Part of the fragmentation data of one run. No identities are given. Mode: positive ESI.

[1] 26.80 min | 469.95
[236.1484,824],
[437.2661,498],
[437.2954,478],
[441.2382,486],
[443.2222,549],
[443.2517,482],
[447.2717,476],
[451.2710,509],
[453.2445,487],
[458.3428,999],
[459.1967,543],
[459.2629,474],
[467.2461,507],
[467.2734,510]

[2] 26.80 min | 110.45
[55.9328,349],
[57.9337,999],
[58.0642,440],
[59.0720,145],
[59.9296,322],
[62.9278,334],
[71.9285,589],
[72.9357,562],
[77.0371,180],
[79.0525,103],
[81.9355,150],
[89.9372,113],
[89.9398,103],
[91.0537,154]

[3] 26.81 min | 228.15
[55.0522,676],
[91.0510,690],
[91.0537,641],
[105.0679,999],
[107.0849,728],
[117.0671,593],
[119.0838,873],
[129.0682,517],
[131.0840,645],
[133.0977,614],
[143.0836,605],
[145.0991,746],
[157.0991,567],
[159.1150,545]

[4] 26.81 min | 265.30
[93.0674,662],
[105.0664,845],
[107.0835,745],
[119.0853,999],
[131.0824,687],
[131.0856,699],
[133.0977,674],
[143.0803,753],
[143.0836,775],
[145.0974,908],
[145.1008,729],
[157.0991,769],
[159.1132,744],
[169.0970,699]

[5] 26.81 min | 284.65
[81.0686,720],
[105.0664,816],
[105.0693,999],
[109.0991,741],
[119.0823,938],
[121.0976,724],
[133.1009,864],
[143.0819,740],
[145.0991,905],
[145.1025,879],
[147.1134,779],
[157.0973,741],
[157.1008,686],
[197.1301,722]

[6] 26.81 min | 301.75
[105.0693,767],
[107.0820,626],
[109.0991,643],
[119.0838,899],
[131.0808,658],
[131.0856,838],
[133.1009,712],
[143.0836,644],
[145.0991,580],
[157.0955,999],
[159.1114,663],
[169.0970,564],
[297.1813,611],
[299.1934,837]

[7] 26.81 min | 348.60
[81.0673,662],
[95.0868,619],
[105.0693,615],
[107.0835,878],
[109.0991,999],
[119.0838,865],
[145.0974,685],
[157.0991,669],
[159.1168,791],
[183.1136,626],
[220.0849,798],
[220.0891,720],
[310.3445,845],
[310.3494,630]

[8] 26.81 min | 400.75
[105.0679,635],
[107.0806,709],
[107.0849,599],
[109.0977,662],
[109.1006,845],
[119.0823,906],
[121.0976,903],
[121.1023,619],
[133.0993,999],
[145.0974,734],
[147.1117,598],
[159.1114,667],
[185.1310,816],
[383.2260,644]

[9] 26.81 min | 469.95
[107.0835,448],
[236.1464,999],
[437.2606,494],
[439.2356,490],
[439.2797,474],
[440.3367,479],
[441.2534,476],
[445.2465,504],
[449.2755,455],
[453.2539,619],
[458.3342,668],
[458.3402,885],
[458.3492,638],
[459.2333,513]

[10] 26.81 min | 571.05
[513.2419,95],
[513.2769,107],
[517.2635,98],
[523.2933,91],
[525.3121,115],
[539.2980,93],
[546.3762,999],
[546.3828,887],
[547.3578,113],
[547.3710,260],
[547.3776,331],
[547.3874,223],
[548.3831,135],
[557.2624,97]

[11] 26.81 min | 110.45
[55.9338,301],
[57.9337,999],
[58.0642,327],
[59.0709,120],
[59.0730,127],
[59.9296,276],
[62.9278,289],
[64.9257,82],
[71.9285,517],
[72.9357,514],
[77.0384,138],
[81.9355,150],
[89.9385,113],
[91.0523,149]

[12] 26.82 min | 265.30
[81.0686,600],
[95.0841,642],
[105.0664,790],
[105.0693,709],
[107.0835,680],
[119.0823,966],
[119.0853,999],
[131.0840,776],
[133.0977,765],
[143.0819,619],
[145.0974,700],
[157.0973,761],
[159.1132,805],
[171.1130,600]

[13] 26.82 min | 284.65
[95.0841,641],
[105.0664,590],
[105.0693,999],
[107.0835,565],
[119.0823,632],
[131.0808,644],
[143.0803,610],
[145.0957,611],
[145.0991,644],
[155.0820,679],
[157.0955,641],
[169.0970,670],
[183.1117,655],
[197.1281,620]

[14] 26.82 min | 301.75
[93.0688,545],
[105.0664,751],
[107.0835,999],
[119.0838,714],
[119.0869,597],
[131.0824,582],
[133.0977,668],
[143.0853,673],
[145.0957,566],
[145.0991,656],
[157.0991,563],
[159.1168,652],
[183.1136,557],
[299.2007,715]

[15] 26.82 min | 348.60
[105.0679,787],
[107.0835,859],
[109.0991,709],
[119.0823,863],
[119.0853,684],
[121.0961,745],
[121.0992,888],
[133.0977,785],
[145.0991,762],
[157.0991,792],
[220.0828,681],
[310.3420,816],
[310.3494,723],
[313.1753,999]

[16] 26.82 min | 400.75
[95.0813,593],
[107.0835,823],
[107.0864,663],
[109.0977,648],
[119.0853,650],
[121.0976,999],
[133.0993,879],
[145.0974,900],
[147.1134,652],
[157.0973,589],
[157.1008,565],
[159.1150,702],
[381.2334,622],
[391.2236,659]

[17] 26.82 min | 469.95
[121.0961,455],
[145.0974,420],
[236.1443,936],
[437.2254,438],
[437.2547,449],
[439.2827,409],
[445.2317,435],
[445.2406,487],
[449.2606,464],
[453.2987,428],
[458.3432,999],
[458.3522,731],
[463.2735,405],
[467.2769,432]

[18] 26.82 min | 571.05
[513.2578,69],
[515.2571,71],
[517.2731,66],
[519.1907,75],
[523.2709,63],
[525.2799,96],
[537.2785,87],
[539.2882,67],
[541.2820,70],
[546.3795,999],
[547.3743,305],
[547.3842,243],
[547.3940,110],
[548.3798,72]

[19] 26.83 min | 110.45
[55.9338,340],
[57.9337,999],
[58.0641,397],
[59.0719,174],
[59.9296,350],
[62.9277,290],
[71.9284,596],
[72.9356,564],
[77.0370,167],
[79.0524,106],
[81.9367,153],
[89.9384,159],
[91.0522,137],
[91.0549,128]

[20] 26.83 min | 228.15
[55.0532,538],
[79.0536,499],
[91.0536,715],
[93.0673,461],
[105.0678,999],
[107.0833,603],
[119.0837,854],
[129.0680,516],
[131.0839,605],
[133.0991,622],
[143.0835,625],
[145.0990,534],
[155.0836,521],
[157.0989,639]

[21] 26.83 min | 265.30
[95.0853,630],
[105.0678,999],
[107.0848,908],
[119.0837,985],
[131.0823,774],
[133.0975,686],
[143.0835,964],
[145.0990,737],
[157.0971,932],
[157.1042,788],
[159.1130,915],
[169.0987,615],
[171.1128,658],
[185.1308,655]

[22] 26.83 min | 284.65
[95.0840,999],
[105.0663,807],
[105.0692,853],
[107.0833,837],
[119.0791,732],
[119.0821,701],
[131.0823,823],
[131.0855,795],
[133.0991,905],
[145.1007,784],
[157.1006,898],
[169.1005,705],
[171.1128,764],
[197.1298,843]

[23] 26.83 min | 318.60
[105.0678,999],
[107.0848,746],
[109.0961,562],
[119.0821,842],
[119.0852,718],
[133.0991,690],
[157.0971,634],
[157.1006,858],
[159.1148,609],
[161.0937,577],
[171.1146,628],
[183.1172,574],
[211.1466,648],
[313.1749,603]

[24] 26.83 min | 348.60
[105.0678,793],
[107.0833,724],
[109.0975,687],
[109.1005,824],
[119.0821,921],
[119.0852,831],
[121.0975,847],
[145.0973,781],
[147.1149,851],
[171.1146,697],
[220.0847,680],
[310.3441,667],
[313.1724,817],
[313.1774,999]

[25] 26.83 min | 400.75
[95.0826,669],
[107.0819,758],
[107.0848,780],
[109.0990,830],
[109.1020,597],
[119.0806,675],
[119.0837,704],
[121.0991,713],
[133.0991,615],
[147.1149,999],
[173.1296,623],
[377.2114,648],
[383.2201,660],
[383.2558,618]

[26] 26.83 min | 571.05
[513.2636,95],
[521.2779,77],
[523.2896,77],
[529.2703,84],
[543.2822,77],
[546.3789,999],
[546.3953,363],
[547.3737,365],
[547.3835,251],
[547.3901,228],
[547.3967,106],
[548.3792,82],
[557.2485,75],
[557.2684,75]

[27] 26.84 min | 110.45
[51.0215,93],
[55.9338,284],
[57.9337,999],
[58.0641,401],
[59.0719,120],
[59.9285,352],
[62.9277,295],
[71.9284,557],
[72.9356,608],
[77.0370,152],
[81.9341,126],
[81.9367,139],
[89.9371,89],
[91.0522,152]

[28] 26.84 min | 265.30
[95.0826,727],
[105.0692,868],
[119.0821,919],
[119.0852,879],
[121.0991,680],
[129.0680,646],
[131.0823,923],
[131.0855,742],
[143.0835,784],
[145.0973,794],
[145.1007,894],
[157.0971,650],
[157.1006,999],
[171.1146,647]

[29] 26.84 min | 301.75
[93.0687,561],
[105.0678,640],
[119.0837,754],
[121.1006,652],
[131.0807,707],
[131.0855,604],
[145.0990,720],
[145.1024,661],
[157.0971,698],
[157.1024,666],
[197.1298,645],
[297.1834,562],
[299.0765,999],
[299.0814,751]

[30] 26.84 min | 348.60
[107.0848,516],
[109.0990,444],
[119.0837,618],
[133.0991,663],
[145.0973,488],
[147.1149,468],
[159.1113,437],
[159.1166,521],
[173.1296,441],
[187.1458,523],
[310.3416,560],
[310.3466,679],
[313.1749,999],
[313.1824,682]

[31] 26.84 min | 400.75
[107.0833,782],
[109.0975,983],
[119.0821,717],
[121.0991,911],
[131.0823,697],
[133.0975,809],
[145.0973,999],
[147.1132,713],
[159.1148,712],
[171.1146,879],
[173.0169,702],
[173.1315,767],
[395.2600,779],
[397.2357,699]

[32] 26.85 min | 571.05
[511.2713,90],
[515.2948,86],
[525.3051,90],
[529.2606,91],
[533.2634,87],
[537.2421,84],
[541.2324,90],
[541.2847,108],
[546.3724,999],
[546.3822,938],
[547.3638,202],
[547.3802,311],
[547.3868,284],
[547.4000,133]

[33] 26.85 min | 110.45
[55.9338,337],
[57.9337,999],
[58.0641,400],
[59.0719,122],
[59.9296,311],
[62.9278,351],
[65.0366,102],
[71.9285,540],
[72.9357,545],
[77.0371,228],
[81.9367,143],
[89.9371,111],
[89.9398,123],
[91.0536,155]

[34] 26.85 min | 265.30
[105.0678,916],
[107.0834,999],
[119.0822,896],
[121.0976,642],
[131.0807,698],
[131.0840,799],
[133.0992,664],
[143.0819,809],
[143.0869,750],
[145.0991,997],
[157.0990,813],
[159.1149,949],
[169.0969,694],
[171.1166,737]

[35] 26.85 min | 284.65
[95.0826,724],
[105.0693,999],
[107.0820,851],
[109.1005,713],
[119.0837,900],
[121.1007,691],
[131.0856,740],
[133.0976,874],
[133.1008,712],
[145.0991,889],
[157.0990,714],
[157.1025,802],
[159.1131,725],
[169.0969,674]

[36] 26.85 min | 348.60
[105.0664,463],
[107.0849,532],
[109.0991,552],
[119.0837,656],
[121.0991,511],
[131.0872,460],
[145.1007,489],
[159.1149,443],
[171.1147,640],
[223.1424,529],
[310.3443,897],
[313.1751,907],
[313.1801,999],
[313.1851,799]

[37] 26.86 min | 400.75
[95.0840,591],
[107.0805,601],
[107.0834,822],
[109.0962,679],
[109.0991,768],
[119.0822,999],
[119.0853,794],
[121.0976,743],
[133.0976,795],
[145.0957,666],
[147.1133,768],
[173.0189,813],
[173.1316,729],
[185.1290,655]

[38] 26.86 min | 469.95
[236.1485,999],
[437.2663,389],
[439.2736,393],
[440.3335,408],
[441.2502,411],
[446.3341,394],
[446.3460,470],
[446.3519,424],
[455.2704,506],
[458.3460,642],
[458.3520,447],
[467.2402,395],
[467.2706,523],
[467.3009,398]

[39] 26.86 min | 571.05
[513.2798,165],
[515.2377,130],
[523.2995,133],
[529.2577,130],
[529.2770,124],
[537.2653,138],
[546.3497,156],
[546.3596,315],
[546.3760,999],
[547.3674,252],
[547.3740,372],
[547.3806,369],
[547.3970,201],
[561.2960,124]

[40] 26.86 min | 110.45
[51.0216,88],
[55.9328,296],
[57.9337,999],
[58.0641,398],
[59.0730,112],
[59.9296,307],
[62.9278,309],
[71.9285,502],
[72.9357,501],
[77.0371,199],
[81.9355,145],
[89.9371,109],
[89.9398,104],
[91.0523,144]

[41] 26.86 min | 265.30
[95.0840,626],
[105.0693,799],
[107.0834,616],
[109.0991,694],
[119.0822,999],
[121.0991,635],
[131.0807,666],
[131.0856,638],
[133.0976,784],
[143.0819,635],
[145.1007,617],
[157.0972,673],
[159.1185,707],
[171.1129,671]

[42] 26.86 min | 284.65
[93.0674,598],
[95.0840,661],
[105.0664,602],
[107.0849,819],
[119.0807,601],
[119.0837,999],
[123.1127,617],
[133.0976,737],
[143.0852,636],
[145.1007,784],
[155.0854,669],
[157.1007,778],
[183.1135,649],
[254.0428,605]

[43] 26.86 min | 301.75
[69.0666,696],
[95.0840,600],
[105.0693,566],
[119.0822,896],
[143.0836,544],
[145.0974,543],
[159.1149,601],
[171.1129,528],
[181.0997,525],
[183.1173,663],
[195.1128,540],
[197.1300,546],
[299.0792,999],
[299.0840,737]

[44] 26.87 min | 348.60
[107.0834,469],
[109.0991,480],
[119.0822,482],
[121.0976,590],
[121.1022,430],
[133.0992,462],
[133.1025,406],
[145.0991,405],
[157.0972,510],
[159.1131,503],
[173.1316,391],
[310.3443,807],
[313.1726,789],
[313.1776,999]

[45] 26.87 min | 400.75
[105.0664,629],
[105.0693,722],
[109.0976,768],
[109.1005,943],
[119.0837,945],
[121.0960,670],
[121.1007,861],
[133.0976,801],
[135.0793,618],
[147.1150,677],
[159.1149,752],
[173.0170,999],
[208.0128,763],
[379.2266,723]

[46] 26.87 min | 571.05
[522.3686,172],
[522.3846,162],
[529.2609,154],
[531.2847,166],
[535.2106,147],
[541.2621,161],
[546.3694,844],
[546.3760,999],
[547.3641,157],
[547.3773,308],
[547.3937,300],
[551.2468,150],
[555.2523,157],
[565.3011,152]

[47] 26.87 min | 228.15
[79.0524,584],
[91.0522,616],
[93.0687,572],
[105.0692,910],
[107.0833,611],
[119.0836,999],
[131.0806,572],
[131.0838,627],
[133.0991,615],
[143.0817,599],
[143.0851,599],
[145.0955,617],
[145.0989,615],
[155.0818,581]

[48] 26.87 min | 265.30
[105.0677,865],
[105.0706,744],
[107.0848,895],
[109.0990,671],
[119.0836,999],
[124.0365,753],
[131.0838,859],
[133.0991,754],
[143.0817,826],
[143.0851,688],
[145.0972,928],
[157.0988,752],
[159.1130,745],
[169.1023,698]

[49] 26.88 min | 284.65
[105.0677,743],
[107.0819,724],
[107.0848,625],
[109.1004,529],
[119.0806,685],
[119.0852,714],
[131.0854,525],
[133.0991,644],
[143.0834,551],
[145.0989,844],
[157.0988,658],
[159.1183,479],
[171.1146,688],
[254.0471,999]

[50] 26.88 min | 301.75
[95.0839,706],
[105.0663,658],
[107.0848,585],
[119.0821,654],
[119.0852,685],
[143.0817,539],
[143.0851,596],
[169.0968,626],
[181.1014,613],
[195.1145,570],
[299.0789,999],
[299.0886,603],
[299.1906,555],
[299.1978,690]

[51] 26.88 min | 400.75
[95.0839,622],
[107.0833,609],
[109.1004,593],
[119.0836,807],
[119.0882,630],
[121.0975,804],
[133.0991,882],
[145.0989,721],
[159.1148,601],
[171.1127,680],
[173.0206,999],
[197.1317,585],
[385.2371,604],
[391.2203,610]

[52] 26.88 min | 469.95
[159.1148,330],
[236.1461,999],
[437.2600,330],
[443.2367,385],
[443.2456,391],
[446.3337,391],
[446.3397,479],
[446.3456,752],
[449.2570,385],
[449.2630,388],
[453.2682,363],
[455.2340,343],
[460.2591,357],
[467.3035,323]

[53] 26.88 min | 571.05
[513.2793,351],
[515.2468,349],
[517.2564,413],
[519.2731,363],
[522.3649,350],
[522.3777,709],
[522.3873,453],
[525.2953,456],
[537.2582,349],
[546.3656,524],
[546.3754,999],
[546.3918,470],
[547.3834,373],
[559.3116,399]

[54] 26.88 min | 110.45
[55.9327,316],
[57.9337,999],
[58.0641,384],
[59.0719,132],
[59.9295,337],
[62.9277,309],
[65.0377,109],
[71.9284,578],
[72.9368,507],
[77.0382,209],
[79.0536,111],
[81.9354,138],
[89.9397,103],
[91.0536,196]

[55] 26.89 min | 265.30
[95.0839,773],
[105.0677,999],
[105.0720,697],
[119.0821,818],
[119.0852,735],
[121.0990,697],
[131.0838,897],
[133.0991,867],
[143.0834,795],
[145.0989,915],
[157.0953,771],
[157.1006,846],
[159.1148,802],
[171.1146,795]

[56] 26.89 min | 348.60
[69.0689,446],
[105.0677,599],
[107.0833,560],
[109.0990,509],
[119.0806,507],
[119.0852,695],
[121.0990,559],
[131.0822,492],
[133.0975,464],
[145.0989,549],
[157.0971,442],
[157.1024,445],
[310.3440,999],
[313.1748,998]

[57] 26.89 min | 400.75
[107.0833,757],
[109.1004,921],
[119.0821,718],
[121.0990,999],
[123.1142,679],
[133.0991,751],
[145.0989,763],
[157.1006,700],
[159.1130,646],
[161.0936,618],
[171.1146,699],
[173.0187,750],
[375.2126,602],
[399.2079,588]

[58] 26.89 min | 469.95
[107.0819,289],
[119.0821,269],
[236.1483,999],
[437.2336,274],
[437.2629,272],
[439.2791,282],
[443.2220,328],
[443.2781,282],
[446.3367,380],
[446.3456,541],
[453.2622,341],
[455.2430,350],
[467.2701,292],
[467.2762,260]

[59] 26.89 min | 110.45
[55.9337,263],
[57.9336,999],
[58.0630,271],
[58.0651,334],
[59.0718,116],
[59.0740,96],
[59.9284,315],
[62.9277,309],
[71.9283,526],
[72.9356,479],
[77.0370,180],
[81.9366,130],
[89.9383,97],
[91.0521,122]

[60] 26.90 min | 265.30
[81.0671,782],
[95.0825,624],
[105.0676,801],
[107.0832,860],
[119.0835,901],
[121.1005,624],
[131.0837,817],
[133.0974,797],
[143.0833,865],
[145.0988,941],
[157.0987,999],
[159.1146,959],
[171.1144,751],
[199.1453,645]

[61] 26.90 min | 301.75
[95.0825,761],
[105.0691,999],
[107.0847,662],
[109.0989,717],
[145.0988,702],
[145.1022,699],
[157.0987,787],
[159.1146,687],
[171.1144,862],
[181.0975,791],
[181.1013,650],
[298.3483,994],
[299.0786,816],
[299.2025,705]

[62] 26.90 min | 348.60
[107.0847,625],
[109.0989,501],
[119.0820,686],
[119.0866,540],
[121.0974,659],
[131.0853,477],
[133.0957,477],
[145.0971,627],
[147.1165,492],
[157.1005,486],
[310.3438,999],
[310.3512,756],
[313.1721,659],
[313.1795,688]

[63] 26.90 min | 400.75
[107.0832,764],
[109.0974,635],
[119.0820,999],
[121.0989,791],
[133.1006,855],
[135.0807,628],
[145.0988,815],
[147.1148,619],
[157.0970,674],
[159.1146,715],
[171.1108,615],
[171.1163,643],
[173.0168,803],
[173.0204,849]

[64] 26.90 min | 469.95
[236.1438,999],
[236.1502,950],
[435.2979,433],
[437.2567,484],
[437.2949,438],
[439.2552,514],
[439.2758,449],
[441.2495,477],
[445.2574,430],
[446.3482,803],
[446.3571,447],
[453.3276,510],
[455.2786,475],
[457.2548,467]

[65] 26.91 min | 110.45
[55.9327,297],
[57.9336,999],
[58.0640,333],
[59.0718,121],
[59.9284,312],
[62.9277,285],
[65.0376,102],
[71.9283,572],
[72.9356,471],
[77.0370,185],
[81.9353,118],
[89.9370,108],
[89.9397,101],
[91.0521,152]

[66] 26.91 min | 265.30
[81.0684,658],
[95.0825,650],
[105.0676,868],
[107.0847,604],
[119.0820,999],
[119.0851,762],
[131.0837,957],
[143.0833,828],
[145.0971,963],
[157.1005,700],
[159.1146,801],
[169.0985,595],
[171.1163,735],
[173.1294,722]

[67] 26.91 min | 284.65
[81.0671,443],
[105.0676,464],
[107.0818,517],
[119.0835,503],
[121.0974,465],
[133.0990,547],
[143.0816,458],
[143.0850,439],
[155.0816,444],
[157.0970,566],
[157.1005,503],
[169.0966,427],
[254.0446,999],
[254.0513,690]

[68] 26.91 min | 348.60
[95.0825,518],
[105.0662,598],
[107.0818,517],
[107.0847,722],
[109.0974,519],
[119.0835,649],
[121.0989,475],
[133.0990,538],
[157.0987,525],
[159.1146,473],
[310.3364,635],
[310.3438,999],
[313.1771,503],
[313.1820,461]

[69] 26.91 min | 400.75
[95.0838,844],
[107.0832,901],
[109.1004,902],
[119.0835,873],
[133.0990,867],
[133.1022,728],
[145.0988,984],
[147.1148,729],
[157.1022,799],
[159.1146,999],
[173.0168,709],
[208.0104,689],
[395.2539,739],
[399.2160,694]

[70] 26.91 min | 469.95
[119.0820,502],
[133.1006,512],
[151.1108,579],
[236.1459,999],
[236.1524,671],
[437.2479,705],
[437.2714,660],
[441.2524,649],
[443.2009,544],
[446.3393,556],
[446.3452,610],
[446.3512,734],
[453.2977,519],
[467.2758,624]

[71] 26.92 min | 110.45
[51.0215,116],
[55.9337,305],
[57.9336,999],
[58.0641,425],
[59.0708,127],
[59.0729,136],
[59.9284,330],
[62.9277,341],
[71.9284,574],
[72.9356,555],
[77.0370,230],
[81.9366,131],
[89.9384,113],
[91.0522,172]

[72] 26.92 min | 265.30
[81.0684,557],
[105.0677,917],
[107.0847,999],
[119.0836,812],
[131.0838,757],
[133.0974,612],
[143.0817,610],
[145.0989,924],
[147.1149,629],
[157.0988,824],
[159.1129,817],
[159.1165,667],
[171.1145,566],
[173.1295,746]

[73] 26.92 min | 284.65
[105.0663,666],
[105.0706,754],
[107.0833,537],
[109.0990,466],
[119.0836,928],
[121.0959,634],
[121.1021,493],
[145.0972,630],
[157.0970,462],
[157.1041,470],
[159.1129,604],
[171.1145,463],
[254.0380,517],
[254.0470,999]

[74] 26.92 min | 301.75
[81.0684,726],
[105.0677,814],
[107.0833,690],
[109.0990,751],
[119.0836,820],
[131.0822,739],
[133.0958,681],
[145.0989,652],
[159.1147,652],
[171.1145,637],
[181.1013,611],
[195.1125,797],
[298.3412,967],
[298.3484,999]

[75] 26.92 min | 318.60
[93.0673,618],
[95.0839,606],
[107.0818,947],
[109.0990,666],
[119.0821,611],
[119.0851,923],
[121.1005,817],
[145.0989,623],
[184.0473,656],
[184.0530,920],
[211.1098,709],
[212.0410,665],
[212.0471,773],
[315.1928,999]

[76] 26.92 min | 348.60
[81.0684,705],
[95.0839,619],
[105.0677,755],
[107.0833,731],
[119.0821,971],
[121.0990,879],
[133.0991,628],
[145.0989,691],
[145.1023,642],
[171.1145,727],
[173.1295,617],
[197.1297,689],
[310.3390,912],
[310.3464,999]

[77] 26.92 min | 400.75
[95.0839,650],
[107.0847,754],
[109.0990,763],
[119.0821,999],
[121.0974,811],
[123.0783,651],
[133.0991,697],
[145.0989,760],
[147.1166,654],
[159.1112,687],
[159.1147,842],
[173.1295,679],
[197.1317,659],
[389.2401,668]

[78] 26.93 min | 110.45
[55.9337,259],
[57.9336,999],
[58.0641,346],
[59.0718,145],
[59.9284,303],
[62.9277,287],
[65.0377,82],
[71.9284,471],
[72.9356,479],
[77.0370,142],
[81.9354,126],
[89.9370,102],
[91.0522,150],
[91.0549,124]

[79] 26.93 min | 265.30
[81.0684,600],
[95.0839,540],
[105.0691,716],
[107.0804,659],
[107.0847,790],
[119.0805,641],
[119.0836,753],
[131.0822,588],
[143.0851,587],
[145.1006,651],
[147.1131,537],
[157.0988,714],
[159.1129,999],
[173.1313,600]

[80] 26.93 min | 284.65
[105.0677,917],
[107.0833,999],
[119.0821,985],
[133.0974,644],
[133.1007,673],
[143.0834,927],
[157.0988,659],
[157.1023,689],
[169.0986,666],
[171.1145,650],
[189.0885,680],
[209.1277,674],
[254.0448,930],
[254.0492,782]

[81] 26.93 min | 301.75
[105.0677,664],
[107.0818,999],
[107.0847,692],
[109.0990,726],
[119.0821,781],
[145.0989,850],
[181.0976,888],
[197.1297,736],
[209.1338,698],
[298.3387,805],
[298.3436,847],
[298.3484,788],
[299.1905,737],
[299.2002,716]

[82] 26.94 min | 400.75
[81.0697,678],
[95.0853,750],
[107.0833,994],
[119.0821,999],
[121.0974,757],
[133.0974,834],
[145.1006,732],
[157.0970,771],
[157.1005,700],
[159.1112,794],
[159.1147,924],
[171.1145,885],
[389.2318,686],
[389.2428,691]

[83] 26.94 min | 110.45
[55.9338,313],
[57.9337,999],
[58.0641,418],
[59.0719,140],
[59.9285,373],
[62.9278,314],
[65.0366,128],
[71.9285,607],
[72.9357,628],
[77.0371,290],
[79.0524,107],
[81.9355,149],
[89.9385,108],
[91.0523,173]

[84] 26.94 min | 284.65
[105.0664,764],
[105.0693,855],
[107.0820,701],
[119.0822,803],
[119.0853,807],
[121.0976,621],
[131.0840,713],
[133.0976,999],
[143.0852,743],
[145.0991,635],
[157.0990,617],
[183.1135,602],
[185.1290,598],
[189.0868,685]

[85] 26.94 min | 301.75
[105.0678,575],
[107.0834,722],
[119.0837,735],
[121.0991,590],
[133.0976,581],
[145.0974,705],
[145.1007,683],
[157.0990,765],
[159.1167,613],
[181.0978,625],
[183.1116,629],
[298.3415,678],
[298.3488,633],
[299.1957,999]

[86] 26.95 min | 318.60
[107.0834,604],
[119.0837,734],
[121.0991,613],
[135.1135,708],
[145.0957,586],
[145.0991,637],
[155.0277,704],
[157.1007,644],
[183.1154,591],
[184.0494,877],
[212.0433,999],
[311.1932,652],
[313.1701,697],
[315.1907,629]

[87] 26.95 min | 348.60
[95.0854,686],
[105.0664,523],
[107.0834,724],
[109.0962,560],
[109.0991,582],
[119.0837,999],
[121.0976,675],
[123.1143,508],
[133.0976,724],
[145.0974,615],
[159.1131,498],
[310.3394,646],
[310.3468,639],
[310.3517,573]

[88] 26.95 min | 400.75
[107.0834,989],
[109.0991,716],
[119.0837,770],
[121.0991,999],
[133.0976,900],
[145.0991,860],
[157.0990,605],
[159.1149,713],
[171.1129,668],
[199.1476,559],
[308.1421,545],
[357.2087,548],
[373.2412,559],
[397.2668,553]

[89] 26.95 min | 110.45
[51.0236,94],
[55.9328,296],
[57.9337,999],
[58.0641,341],
[59.0708,149],
[59.9296,335],
[62.9278,337],
[65.0377,98],
[71.9285,557],
[72.9357,500],
[77.0383,175],
[81.9367,151],
[89.9371,104],
[91.0523,135]

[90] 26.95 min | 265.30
[93.0687,635],
[105.0678,861],
[105.0707,746],
[107.0820,878],
[107.0849,720],
[119.0837,926],
[119.0868,808],
[121.0991,717],
[131.0823,690],
[131.0856,826],
[143.0819,714],
[145.0991,999],
[157.0955,752],
[159.1167,963]

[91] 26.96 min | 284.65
[81.0685,576],
[105.0664,760],
[107.0820,632],
[109.0991,610],
[119.0822,743],
[121.0991,641],
[133.1008,870],
[143.0802,848],
[143.0836,739],
[145.0991,619],
[157.0955,571],
[157.1007,606],
[159.1131,999],
[254.0451,563]

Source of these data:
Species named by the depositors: Water
Study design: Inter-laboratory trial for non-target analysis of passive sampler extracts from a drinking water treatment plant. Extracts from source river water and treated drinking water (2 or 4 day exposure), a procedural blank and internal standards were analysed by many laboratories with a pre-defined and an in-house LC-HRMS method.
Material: river water passive sampler extract
Method: in-house method, reversed-phase LC-HRMS
Keywords: Network
